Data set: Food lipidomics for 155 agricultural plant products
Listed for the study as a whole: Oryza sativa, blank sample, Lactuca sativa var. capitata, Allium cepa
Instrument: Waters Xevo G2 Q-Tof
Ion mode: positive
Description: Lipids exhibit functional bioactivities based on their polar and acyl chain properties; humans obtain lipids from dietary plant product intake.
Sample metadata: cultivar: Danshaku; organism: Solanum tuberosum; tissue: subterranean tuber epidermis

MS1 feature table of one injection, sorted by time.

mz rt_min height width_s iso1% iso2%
279.162 12.25 5.2e2 3 - -
714.511 12.25 4.3e2 1 - -
171.144 12.25 4.3e2 3 - -
190.959 12.25 9.3e2 11 - -
139.124 12.25 5.8e2 6 - -
217.107 12.25 2.5e2 2 - -
149.024 12.25 8.2e2 3 - -
128.105 12.25 3.3e2 3 - -
450.356 12.26 2.8e2 3 - -
183.148 12.26 4.7e2 2 - -
237.117 12.27 4.8e2 3 - -
427.376 12.27 4.9e2 3 - -
301.214 12.27 4.7e2 3 - -
392.275 12.27 3.1e2 2 - -
171.152 12.28 7.3e2 3 - -
207.167 12.28 4.2e2 1 - -
155.117 12.28 3.8e2 2 - -
128.109 12.29 5.3e2 4 - -
167.039 12.29 3.0e2 3 - -
269.183 12.30 2.7e2 2 - -
129.110 12.30 3.1e2 3 - -
128.106 12.31 2.7e2 3 - -
149.026 12.31 4.9e2 2 - -
183.156 12.31 3.5e2 3 - -
279.160 12.31 7.1e2 3 - -
137.113 12.31 2.8e2 3 - -
137.108 12.32 3.3e2 5 - -
714.515 12.33 2.7e2 4 - -
155.110 12.33 5.4e2 2 - -
207.153 12.33 3.4e2 4 - -
392.293 12.35 4.2e2 3 - -
142.121 12.35 3.7e2 2 - -
198.158 12.35 2.5e2 2 - -
151.122 12.35 6.3e2 4 - -
128.108 12.36 5.5e2 4 - -
301.210 12.36 2.8e2 1 - -
171.149 12.37 5.2e2 4 - -
338.343 12.37 4.6e2 1 - -
392.286 12.37 4.2e2 3 - -
139.123 12.38 9.1e2 2 - -
219.174 12.40 2.8e2 2 - -
690.510 12.40 2.5e2 2 - -
129.102 12.40 3.6e2 2 - -
149.022 12.41 6.8e2 8 - -
125.110 12.41 2.8e2 4 - -
392.280 12.41 3.8e2 2 - -
450.360 12.42 3.1e2 3 - -
188.958 12.42 9.2e2 9 - -
158.154 12.42 2.9e2 5 - -
183.147 12.42 5.8e2 6 - -
139.128 12.43 2.6e2 5 - -
137.104 12.44 4.2e2 2 - -
111.089 12.45 4.8e2 1 - -
392.289 12.45 4.8e2 5 - -
690.515 12.45 3.0e2 1 - -
327.078 12.45 2.4e2 2 - -
156.114 12.46 2.5e2 3 - -
171.148 12.47 5.5e2 3 - -
155.118 12.47 4.9e2 3 - -
183.150 12.47 4.7e2 4 - -
301.212 12.47 3.9e2 3 - -
279.158 12.47 3.2e2 1 - -
198.162 12.47 2.6e2 4 - -
190.957 12.48 1.0e3 13 - -
149.021 12.49 7.0e2 5 - -
279.165 12.49 3.7e2 1 - -
338.340 12.49 3.7e2 2 - -
301.220 12.49 3.3e2 2 - -
427.381 12.49 4.5e2 3 - -
149.931 12.51 8.4e2 8 - -
199.164 12.51 6.1e2 2 - -
151.121 12.52 7.5e2 2 - -
167.030 12.52 4.2e2 2 - -
207.159 12.52 2.9e2 7 - -
149.028 12.52 4.5e2 1 - -
151.127 12.52 4.0e2 4 - -
125.103 12.53 6.6e2 3 - -
142.124 12.53 2.8e2 2 - -
171.151 12.54 4.5e2 2 - -
207.164 12.54 3.1e2 2 - -
183.144 12.54 5.0e2 2 - -
184.149 12.54 2.4e2 3 - -
391.286 12.55 9.9e2 3 - -
156.109 12.55 3.0e2 1 - -
167.033 12.55 2.8e2 4 - -
199.164 12.56 3.0e2 3 - -
151.123 12.57 4.6e2 2 - -
188.951 12.57 9.1e2 3 - -
338.336 12.59 5.3e2 2 - -
130.053 12.59 4.4e2 2 - -
413.262 12.59 2.6e2 2 - -
151.119 12.60 4.2e2 4 - -
147.925 12.60 6.5e2 1 - -
714.507 12.60 4.4e2 1 - -
301.217 12.61 5.0e2 8 - -
392.289 12.61 3.0e2 3 - -
207.156 12.62 3.2e2 1 - -
235.163 12.62 2.7e2 1 - -
147.932 12.62 7.3e2 2 - -
111.093 12.62 3.1e2 1 - -
156.137 12.63 3.5e2 2 - -
427.381 12.63 2.6e2 4 - -
149.930 12.63 8.4e2 2 - -
712.489 12.63 2.6e2 2 - -
139.121 12.64 5.1e2 2 - -
151.126 12.64 4.8e2 4 - -
128.104 12.64 4.6e2 4 - -
167.034 12.64 3.1e2 5 - -
155.111 12.65 3.5e2 2 - -
167.038 12.65 2.5e2 2 - -
719.461 12.65 3.2e2 2 - -
197.163 12.65 3.2e2 2 - -
392.277 12.66 3.1e2 2 - -
183.150 12.67 5.6e2 3 - -
279.154 12.67 4.4e2 2 - -
688.478 12.67 3.3e2 2 - -
169.135 12.68 9.1e2 8 - -
129.101 12.68 4.2e2 3 - -
714.491 12.69 7.5e2 2 - -
715.480 12.69 2.9e2 1 - -
171.150 12.70 7.5e2 5 - -
207.145 12.70 6.4e2 2 - -
690.507 12.70 4.6e2 3 - -
131.104 12.70 4.1e2 2 - -
149.024 12.70 4.4e2 3 - -
301.214 12.70 2.7e2 4 - -
169.132 12.71 7.5e2 4 - -
128.107 12.71 4.3e2 2 - -
155.117 12.72 3.6e2 1 - -
183.147 12.74 3.4e2 3 - -
139.120 12.74 2.5e2 3 - -
301.219 12.74 3.6e2 2 - -
156.138 12.74 2.4e2 4 - -
188.955 12.75 7.1e2 5 - -
128.108 12.75 4.4e2 3 - -
251.181 12.75 2.9e2 2 - -
156.135 12.75 2.6e2 3 - -
149.025 12.75 4.4e2 2 - -
198.162 12.76 2.5e2 2 - -
114.091 12.77 4.7e2 1 - -
712.493 12.77 3.4e2 7 - -
151.121 12.78 2.6e2 3 - -
169.133 12.79 8.3e2 1 - -
129.103 12.79 3.7e2 4 - -
170.129 12.80 9.2e2 6 - -
155.120 12.80 2.9e2 2 - -
234.053 12.80 2.5e2 3 - -
207.159 12.81 2.7e2 2 - -
165.131 12.81 3.5e2 2 - -
147.931 12.82 9.5e2 17 - -
155.116 12.82 2.6e2 2 - -
169.131 12.82 7.0e2 3 - -
151.122 12.82 4.0e2 1 - -
171.151 12.83 4.8e2 5 - -
129.100 12.83 3.3e2 3 - -
149.026 12.84 3.1e2 2 - -
139.121 12.85 3.0e2 3 - -
714.513 12.85 3.6e2 2 - -
125.108 12.85 3.1e2 4 - -
142.124 12.85 2.9e2 4 - -
149.023 12.85 4.4e2 2 - -
183.148 12.85 3.3e2 4 - -
149.931 12.86 9.1e2 22 - -
169.134 12.86 7.1e2 3 - -
391.272 12.86 4.2e2 2 - -
689.485 12.87 4.9e2 2 - -
207.158 12.88 3.0e2 5 - -
129.105 12.89 2.8e2 2 - -
170.130 12.93 7.3e2 5 - -
155.103 12.93 2.9e2 2 - -
128.108 12.93 3.6e2 3 - -
196.997 12.93 2.6e2 2 - -
177.054 12.94 3.7e2 2 - -
207.156 12.95 2.5e2 3 - -
188.961 12.97 7.3e2 1 - -
125.104 12.98 2.7e2 2 - -
169.138 12.98 4.1e2 3 - -
198.156 12.98 3.5e2 2 - -
200.060 12.99 2.8e2 2 - -
690.493 13.01 2.5e2 2 - -
186.036 13.02 2.5e2 2 - -
186.042 13.03 5.3e2 3 - -
169.133 13.03 4.2e2 3 - -
200.062 13.06 3.5e2 3 - -
197.005 13.06 3.2e2 3 - -
171.136 13.07 7.1e2 1 - -
190.966 13.07 3.9e2 3 - -
171.151 13.07 7.0e2 2 - -
182.984 13.08 2.8e2 2 - -
125.988 13.08 2.5e2 2 - -
190.955 13.08 6.7e2 1 - -
170.131 13.08 5.7e2 6 - -
155.119 13.08 2.6e2 2 - -
197.001 13.11 5.6e2 4 - -
144.983 13.12 5.8e2 3 - -
170.128 13.12 5.6e2 6 - -
200.055 13.13 4.2e2 2 - -
169.138 13.13 2.8e2 2 - -
168.114 13.15 2.5e2 2 - -
128.110 13.15 2.5e2 1 - -
144.985 13.15 5.0e2 3 - -
146.983 13.15 3.8e2 4 - -
182.987 13.15 3.6e2 2 - -
188.958 13.16 8.1e2 6 - -
155.971 13.16 2.6e2 3 - -
171.148 13.17 9.0e2 2 - -
190.958 13.18 9.6e2 4 - -
149.933 13.18 7.5e2 7 - -
170.133 13.18 4.6e2 2 - -
196.996 13.18 3.8e2 2 - -
182.987 13.19 3.5e2 2 - -
170.131 13.22 6.4e2 2 - -
171.142 13.23 2.8e2 2 - -
196.997 13.23 3.4e2 4 - -
155.975 13.23 3.1e2 4 - -
182.982 13.23 2.8e2 5 - -
188.961 13.25 8.6e2 2 - -
169.132 13.25 3.6e2 2 - -
146.983 13.26 6.2e2 3 - -
197.001 13.26 5.6e2 6 - -
170.131 13.26 5.3e2 3 - -
188.958 13.27 8.8e2 1 - -
128.108 13.27 5.1e2 2 - -
149.932 13.29 7.4e2 4 - -
164.082 13.29 3.9e2 2 - -
199.174 13.29 2.8e2 1 - -
167.090 13.29 2.7e2 2 - -
103.956 13.30 3.0e2 2 - -
147.932 13.33 8.3e2 3 - -
188.958 13.33 7.8e2 8 - -
128.104 13.34 2.8e2 2 - -
188.961 13.34 4.6e2 2 - -
129.104 13.36 2.4e2 6 - -
103.958 13.38 2.6e2 4 - -
182.984 13.39 3.1e2 2 - -
169.140 13.39 2.5e2 2 - -
147.939 13.40 2.8e2 2 - -
200.064 13.42 3.8e2 2 - -
129.109 13.42 3.0e2 2 - -
217.102 13.43 5.1e2 1 - -
170.131 13.43 5.8e2 3 - -
197.000 13.45 4.6e2 5 - -
155.979 13.46 2.7e2 4 - -
146.981 13.46 6.9e2 4 - -
188.959 13.46 5.8e2 4 - -
190.959 13.47 8.0e2 13 - -
169.131 13.47 4.7e2 1 - -
207.160 13.48 3.3e2 2 - -
103.958 13.49 3.6e2 4 - -
182.989 13.51 2.4e2 3 - -
190.954 13.53 6.3e2 2 - -
146.986 13.53 5.6e2 3 - -
146.982 13.53 6.2e2 12 - -
171.149 13.54 9.5e2 3 - -
146.975 13.54 5.1e2 2 - -
197.006 13.54 4.6e2 7 - -
170.131 13.58 4.3e2 7 - -
207.158 13.58 3.3e2 2 - -
111.093 13.58 3.1e2 1 - -
169.131 13.59 2.9e2 3 - -
170.123 13.59 4.8e2 2 - -
129.106 13.60 3.0e2 2 - -
188.959 13.61 8.0e2 12 - -
147.933 13.61 7.8e2 8 - -
197.000 13.61 4.7e2 4 - -
171.154 13.63 6.3e2 5 - -
190.958 13.63 6.9e2 5 - -
155.976 13.65 3.0e2 3 - -
155.974 13.68 2.6e2 3 - -
103.957 13.69 4.0e2 2 - -
169.135 13.69 3.2e2 3 - -
147.932 13.70 9.2e2 9 - -
171.132 13.74 3.0e2 2 - -
149.936 13.75 6.7e2 2 - -
169.135 13.77 3.1e2 2 - -
188.961 13.80 7.6e2 2 - -
146.980 13.80 5.8e2 2 - -
149.934 13.81 5.6e2 2 - -
172.148 13.81 2.6e2 2 - -
170.130 13.81 5.7e2 7 - -
196.996 13.82 3.1e2 4 - -
149.921 13.84 2.8e2 2 - -
188.961 13.84 7.2e2 2 - -
171.151 13.85 6.3e2 4 - -
182.985 13.85 3.3e2 2 - -
169.136 13.86 3.0e2 2 - -
146.986 13.89 3.2e2 2 - -
146.978 13.91 4.9e2 4 - -
197.005 13.91 4.4e2 2 - -
181.122 13.91 4.1e2 2 - -
171.146 13.91 6.4e2 2 - -
188.955 13.93 7.5e2 3 - -
146.984 13.94 5.3e2 4 - -
188.960 13.94 8.6e2 5 - -
128.103 13.94 3.3e2 1 - -
129.103 13.95 3.0e2 2 - -
171.149 13.96 7.7e2 6 - -
190.959 13.97 8.5e2 15 - -
171.135 13.97 2.7e2 3 - -
197.002 13.97 4.5e2 7 - -
188.955 13.98 4.9e2 2 - -
146.979 14.00 4.0e2 3 - -
155.974 14.00 3.6e2 4 - -
185.156 14.00 2.6e2 1 - -
170.131 14.02 4.0e2 1 - -
215.017 14.02 4.0e2 2 - -
170.128 14.04 6.2e2 1 - -
182.987 14.04 2.8e2 3 - -
171.146 14.05 6.7e2 2 - -
146.983 14.05 4.7e2 2 - -
149.932 14.07 8.2e2 5 - -
217.109 14.08 2.5e2 1 - -
190.958 14.10 8.2e2 5 - -
197.002 14.10 4.9e2 6 - -
171.150 14.15 9.5e2 5 - -
146.985 14.15 2.9e2 5 - -
149.929 14.15 5.3e2 2 - -
215.019 14.15 2.9e2 3 - -
171.153 14.17 5.9e2 4 - -
196.999 14.17 5.8e2 2 - -
153.093 14.17 3.2e2 2 - -
149.931 14.18 7.9e2 3 - -
169.136 14.20 2.5e2 3 - -
197.003 14.20 3.6e2 1 - -
103.956 14.20 2.6e2 2 - -
146.987 14.21 2.5e2 5 - -
171.149 14.22 6.8e2 4 - -
146.981 14.22 5.8e2 3 - -
197.002 14.24 8.4e2 1 - -
171.152 14.24 5.5e2 2 - -
188.958 14.25 8.0e2 10 - -
146.981 14.26 4.7e2 6 - -
103.956 14.26 3.5e2 3 - -
147.932 14.27 1.0e3 7 - -
197.004 14.27 6.0e2 1 - -
169.131 14.28 4.4e2 1 - -
190.955 14.30 8.9e2 2 - -
196.999 14.30 4.7e2 2 - -
155.975 14.30 3.1e2 6 - -
171.151 14.32 8.9e2 2 16 -
170.128 14.32 3.4e2 3 - -
170.129 14.34 5.6e2 2 - -
190.951 14.34 4.1e2 3 - -
182.986 14.35 5.7e2 1 - -
207.153 14.36 3.7e2 2 - -
169.129 14.36 2.7e2 2 - -
129.098 14.37 3.7e2 2 - -
146.980 14.37 4.8e2 6 - -
147.931 14.38 1.0e3 2 - -
188.956 14.39 7.8e2 3 - -
149.927 14.39 6.6e2 3 - -
144.983 14.40 9.9e2 7 - -
182.987 14.42 2.6e2 2 - -
190.959 14.44 7.2e2 8 - -
153.090 14.44 2.6e2 2 - -
188.957 14.44 7.3e2 4 - -
147.931 14.46 8.6e2 6 - -
155.111 14.47 3.6e2 3 - -
